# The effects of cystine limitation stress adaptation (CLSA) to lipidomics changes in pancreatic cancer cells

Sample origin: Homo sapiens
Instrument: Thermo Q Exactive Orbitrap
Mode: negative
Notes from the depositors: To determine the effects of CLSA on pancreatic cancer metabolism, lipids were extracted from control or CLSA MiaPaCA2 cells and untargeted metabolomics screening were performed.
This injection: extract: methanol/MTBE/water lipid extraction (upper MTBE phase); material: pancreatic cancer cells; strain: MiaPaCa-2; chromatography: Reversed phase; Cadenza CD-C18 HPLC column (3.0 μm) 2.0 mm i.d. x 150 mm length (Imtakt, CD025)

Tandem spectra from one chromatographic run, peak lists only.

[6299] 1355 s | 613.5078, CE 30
62.9661: 90 | 132.0876: 87 | 146.1003: 95 | 292.7740: 99 | 401.7932: 97 | 467.2606: 100 | 493.3025: 93

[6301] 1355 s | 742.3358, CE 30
78.9593: 13 | 113.1051: 8 | 140.0126: 39 | 180.0029: 7 | 279.2328: 13 | 281.2483: 47 | 307.2628: 9 | 321.2801: 100

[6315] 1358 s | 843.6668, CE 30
78.9594: 43 | 152.9965: 12 | 168.0439: 100 | 253.2178: 5 | 281.2485: 16 | 309.2802: 19 | 337.3116: 9 | 338.3149: 11 | 783.6433: 96 | 784.6464: 14

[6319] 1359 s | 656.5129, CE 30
61.9883: 100 | 65.9624: 10 | 118.8518: 11 | 143.8524: 9 | 180.9958: 11 | 190.1044: 10 | 331.0186: 10 | 474.4184: 14 | 522.9735: 10 | 557.6833: 11

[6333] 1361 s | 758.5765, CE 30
140.0128: 7 | 196.0388: 2 | 255.2323: 3 | 281.2487: 100 | 295.2648: 2 | 297.2804: 36 | 309.2802: 3 | 584.3711: 2

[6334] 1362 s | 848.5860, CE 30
281.2486: 22 | 282.2519: 5 | 295.2643: 7 | 296.2678: 7 | 309.2805: 3 | 331.2644: 100 | 332.2675: 6 | 359.2952: 3 | 387.3272: 5 | 466.3297: 13

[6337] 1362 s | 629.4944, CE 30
61.9881: 100 | 79.0909: 75 | 101.0448: 76 | 151.9118: 68 | 173.1231: 71 | 206.9440: 74 | 351.9466: 76 | 364.1425: 73 | 365.9195: 76 | 404.7873: 75

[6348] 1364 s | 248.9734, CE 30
103.9213: 1 | 112.9867: 12 | 228.9902: 1 | 248.9733: 100

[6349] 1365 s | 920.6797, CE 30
113.9958: 11 | 195.7946: 11 | 243.7245: 14 | 303.2330: 100 | 316.9897: 12 | 434.7918: 13 | 710.5395: 15 | 741.1037: 16 | 779.7344: 12 | 873.4083: 16

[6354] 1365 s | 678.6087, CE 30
54.6885: 12 | 83.7014: 11 | 96.7722: 11 | 97.2609: 100 | 124.5095: 12 | 165.0809: 12 | 201.1424: 12 | 204.6181: 11 | 431.9820: 13

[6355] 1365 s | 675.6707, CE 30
60.0903: 8 | 283.2635: 17 | 355.8360: 9 | 675.6710: 100

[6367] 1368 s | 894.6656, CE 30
281.2491: 3 | 285.2589: 6 | 303.2333: 3 | 329.2487: 100 | 330.2524: 3 | 389.3430: 4 | 504.3809: 6 | 522.3935: 13

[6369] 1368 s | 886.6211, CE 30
61.9882: 3 | 70.0581: 3 | 79.9753: 2 | 112.9867: 100 | 125.8488: 3 | 216.9477: 2 | 263.1213: 2

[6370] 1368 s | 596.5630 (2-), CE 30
97.2615: 100 | 129.1154: 8 | 177.2582: 8 | 204.2805: 9 | 227.7417: 10 | 229.8664: 8 | 232.0800: 9 | 572.9654: 8 | 720.6560: 9 | 799.2640: 9

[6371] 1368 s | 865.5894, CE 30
61.9883: 12 | 152.9968: 11 | 241.0118: 31 | 283.2639: 100 | 331.2643: 34 | 486.7949: 10 | 581.3083: 11 | 603.4825: 9 | 860.1428: 9 | 865.5857: 17

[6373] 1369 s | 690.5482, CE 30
211.7843: 11 | 255.2212: 13 | 255.2327: 100 | 260.1110: 13 | 340.4213: 11 | 344.9647: 13 | 392.1519: 12 | 396.9858: 13 | 511.1171: 11 | 536.9875: 11

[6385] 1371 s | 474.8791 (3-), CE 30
107.3326: 83 | 143.0311: 80 | 165.3831: 77 | 175.2556: 76 | 180.3017: 86 | 313.5323: 86 | 388.2615: 86 | 532.9152: 77 | 1353.9302: 100 | 1356.6365: 79

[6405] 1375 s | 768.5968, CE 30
61.9882: 4 | 164.9497: 3 | 259.7237: 3 | 297.1007: 4 | 333.2801: 23 | 347.2958: 100 | 410.4387: 4 | 438.2985: 7 | 530.8197: 3 | 587.3778: 4

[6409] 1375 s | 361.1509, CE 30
76.8981: 23 | 87.0094: 40 | 99.0462: 100 | 215.9176: 25 | 238.1239: 23 | 274.1629: 26 | 299.3060: 23 | 342.1679: 25

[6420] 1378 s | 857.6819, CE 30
61.9882: 76 | 78.9594: 18 | 112.9868: 21 | 168.0438: 100 | 315.6719: 19 | 543.8705: 18 | 549.0940: 17 | 566.3613: 18 | 581.4772: 18 | 797.6581: 80

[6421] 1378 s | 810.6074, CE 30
71.0455: 24 | 71.9917: 21 | 172.9120: 16 | 267.2326: 59 | 281.2488: 100 | 310.7843: 14 | 349.3123: 35 | 372.4420: 16 | 477.3811: 15 | 633.4868: 16

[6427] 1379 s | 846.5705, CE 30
255.2333: 10 | 281.2488: 26 | 283.2643: 14 | 295.2648: 11 | 303.2333: 100 | 335.2957: 87 | 336.2991: 73 | 337.3026: 9 | 492.3466: 9 | 803.5690: 8

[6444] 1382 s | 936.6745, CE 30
168.0440: 4 | 234.9415: 4 | 259.2427: 6 | 303.2332: 100 | 304.2365: 4 | 365.3428: 51 | 379.4460: 4 | 570.0917: 4 | 590.4181: 4 | 759.7620: 3

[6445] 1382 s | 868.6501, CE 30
126.0838: 8 | 243.2092: 9 | 283.2642: 14 | 303.2332: 100 | 333.2798: 14 | 343.0674: 9 | 361.3116: 44 | 710.1691: 10 | 739.7050: 9

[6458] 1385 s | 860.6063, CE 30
112.9867: 100 | 255.2329: 2

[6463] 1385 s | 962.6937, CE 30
112.9870: 9 | 144.0951: 7 | 156.8519: 8 | 229.2772: 8 | 303.2336: 34 | 329.2487: 100 | 365.3428: 70 | 403.1924: 8 | 408.8072: 8 | 508.6714: 8

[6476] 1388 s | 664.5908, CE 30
78.0068: 23 | 106.1174: 23 | 237.8678: 24 | 270.3017: 25 | 390.3754: 100 | 432.1340: 24 | 571.5422: 25 | 588.5753: 33 | 611.1049: 37 | 618.5837: 42

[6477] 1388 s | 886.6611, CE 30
112.9867: 29 | 168.0439: 8 | 224.0697: 7 | 227.2022: 6 | 253.2171: 13 | 281.2486: 100 | 282.2520: 3 | 309.2802: 71 | 337.3114: 56 | 365.3420: 7

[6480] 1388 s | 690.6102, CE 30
72.8960: 66 | 159.1460: 66 | 227.8071: 100 | 290.8603: 71 | 368.2109: 73 | 448.3405: 67 | 496.8664: 65 | 513.4674: 71 | 624.9630: 67 | 657.3481: 76

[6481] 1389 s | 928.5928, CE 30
112.9867: 100 | 227.8196: 5 | 288.9775: 5 | 382.7604: 5 | 422.4959: 4 | 605.0170: 4 | 631.1050: 5 | 785.3121: 4 | 813.5947: 5 | 877.5744: 5

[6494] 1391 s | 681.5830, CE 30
61.9882: 100 | 95.9828: 2 | 129.1287: 2 | 153.9044: 2 | 236.9283: 3 | 441.7268: 3 | 479.3874: 3

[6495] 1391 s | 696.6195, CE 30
209.9010: 45 | 224.8200: 35 | 240.9411: 39 | 364.3600: 55 | 377.0393: 39 | 391.0305: 44 | 406.3696: 100 | 466.4689: 49

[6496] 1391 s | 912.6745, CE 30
112.9866: 43 | 210.0063: 9 | 253.2175: 73 | 276.1481: 8 | 281.2486: 100 | 363.3266: 54 | 391.3590: 16 | 458.8071: 9 | 600.3113: 9 | 636.9098: 8

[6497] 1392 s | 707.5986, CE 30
61.0118: 3 | 61.9882: 100 | 87.0095: 2 | 123.0411: 2 | 127.0432: 2 | 132.0819: 2 | 293.7293: 3 | 321.2708: 2 | 573.3704: 3 | 623.5254: 3

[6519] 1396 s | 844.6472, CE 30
168.0441: 4 | 279.2330: 100 | 280.2360: 4 | 281.2490: 5 | 307.2642: 12 | 335.2959: 13 | 522.3931: 3 | 601.3011: 3 | 757.3661: 3 | 784.6438: 5

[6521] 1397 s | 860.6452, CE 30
112.9867: 36 | 168.0436: 6 | 227.2021: 25 | 255.2331: 100 | 337.3116: 36 | 365.3428: 12

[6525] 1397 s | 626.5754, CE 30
61.9883: 64 | 166.1924: 61 | 188.0787: 67 | 250.0707: 66 | 259.9477: 93 | 260.0829: 59 | 268.8140: 75 | 327.1709: 64 | 580.5694: 100

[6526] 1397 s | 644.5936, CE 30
235.2071: 31 | 261.2222: 24 | 347.3314: 13 | 364.3585: 14 | 365.3430: 14 | 390.3745: 100 | 406.3691: 12 | 596.5787: 5 | 612.5757: 8 | 614.5894: 12

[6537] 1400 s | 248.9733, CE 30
103.9211: 1 | 112.9867: 15 | 228.9897: 1 | 248.9734: 100

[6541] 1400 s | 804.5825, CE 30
56.0267: 16 | 97.0668: 27 | 115.9216: 37 | 165.0199: 21 | 255.2324: 62 | 281.2479: 100 | 464.5287: 20 | 476.4658: 19 | 494.8975: 17 | 502.7231: 18

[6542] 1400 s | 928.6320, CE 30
69.0147: 13 | 69.0167: 25 | 84.9820: 4 | 112.9867: 100 | 119.8719: 4 | 194.8477: 4 | 340.4003: 4 | 403.7882: 3 | 522.9335: 4 | 914.6907: 4

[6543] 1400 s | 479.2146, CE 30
61.9882: 93 | 87.0094: 100 | 170.1687: 82 | 180.8022: 97 | 280.7087: 99

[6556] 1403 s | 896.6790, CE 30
66.0003: 8 | 220.0696: 8 | 255.2333: 42 | 305.2490: 34 | 359.2950: 11 | 387.3271: 100 | 441.6504: 8

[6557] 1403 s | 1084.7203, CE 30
89.0251: 10 | 101.0253: 12 | 112.9867: 100 | 113.0255: 5 | 161.0467: 3 | 179.0570: 4 | 243.0491: 3 | 263.0764: 3 | 646.6149: 5 | 812.6389: 4

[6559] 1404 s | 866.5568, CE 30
124.9187: 8 | 129.1588: 7 | 201.0970: 7 | 281.2485: 100 | 309.2801: 44 | 424.0296: 7 | 466.3289: 7 | 505.3407: 7 | 553.4269: 8 | 560.0082: 7

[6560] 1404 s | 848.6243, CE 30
78.9593: 4 | 140.0127: 6 | 207.2438: 4 | 259.2433: 8 | 303.2331: 100 | 304.2369: 6 | 361.3114: 5 | 365.3427: 62 | 366.3470: 4 | 437.8817: 4

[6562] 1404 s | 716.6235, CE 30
55.0705: 57 | 75.0164: 53 | 143.1034: 67 | 196.1813: 58 | 281.2488: 100 | 298.8622: 55 | 416.3903: 67 | 560.9610: 68 | 583.9753: 66 | 588.2733: 64

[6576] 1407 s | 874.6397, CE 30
61.9883: 4 | 86.1230: 4 | 140.0126: 6 | 196.0382: 4 | 285.2585: 13 | 329.2488: 100 | 347.1167: 3 | 365.3428: 58 | 546.4229: 3 | 656.0633: 3

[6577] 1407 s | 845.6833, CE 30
78.9595: 33 | 168.0438: 100 | 214.1051: 6 | 264.9063: 6 | 279.2330: 8 | 386.2231: 6 | 592.7812: 7 | 708.6046: 6 | 785.6584: 62 | 805.3541: 6

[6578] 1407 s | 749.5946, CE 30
134.9463: 14 | 145.1699: 15 | 164.8910: 16 | 208.9333: 13 | 397.1409: 15 | 433.0583: 16 | 533.8840: 15 | 749.5937: 100

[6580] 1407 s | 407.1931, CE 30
57.0344: 98 | 61.9882: 100 | 87.0092: 93 | 129.1560: 76 | 238.0583: 73 | 363.2975: 94

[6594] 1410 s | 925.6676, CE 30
112.9867: 100 | 168.0439: 3 | 797.6607: 10

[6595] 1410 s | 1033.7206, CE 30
119.8975: 83 | 168.0528: 87 | 174.8864: 76 | 278.1949: 88 | 474.5255: 80 | 498.4009: 100 | 773.5262: 82

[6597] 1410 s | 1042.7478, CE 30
75.9794: 12 | 89.0251: 85 | 101.0254: 100 | 113.0254: 58 | 119.0358: 49 | 131.0361: 15 | 143.0357: 13 | 161.0464: 13 | 179.0567: 15 | 672.6314: 16

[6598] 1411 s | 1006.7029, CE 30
71.0139: 76 | 76.9810: 48 | 89.0251: 100 | 101.0253: 99 | 113.8541: 55 | 119.0361: 56 | 169.9899: 60 | 303.3319: 53 | 361.3527: 67 | 997.9448: 61

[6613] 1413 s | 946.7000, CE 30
176.0237: 9 | 283.2429: 54 | 327.2331: 100 | 366.4012: 9 | 451.5056: 9 | 576.4410: 54 | 600.3538: 10 | 786.8092: 10

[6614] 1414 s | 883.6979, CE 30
69.0290: 15 | 69.0311: 20 | 78.9593: 39 | 84.9151: 4 | 168.0439: 91 | 186.8689: 3 | 462.0973: 3 | 512.1388: 4 | 823.6741: 100 | 824.6760: 6

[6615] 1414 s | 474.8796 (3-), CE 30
135.6725: 73 | 146.1483: 80 | 182.5782: 85 | 252.6619: 77 | 284.4216: 73 | 437.2506: 79 | 511.1621: 76 | 609.4343: 86 | 982.6727: 99 | 999.4556: 100

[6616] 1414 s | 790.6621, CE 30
87.0093: 100 | 127.0411: 29 | 145.0515: 95 | 278.9346: 22 | 313.7389: 21 | 319.3470: 25 | 338.9961: 22 | 574.9324: 23 | 631.6774: 22 | 645.3106: 21

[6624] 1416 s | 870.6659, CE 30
104.9340: 6 | 210.8119: 6 | 266.1577: 6 | 266.3311: 7 | 305.2485: 100 | 324.6892: 6 | 333.2797: 23 | 361.3114: 9 | 522.3933: 6 | 621.6340: 7
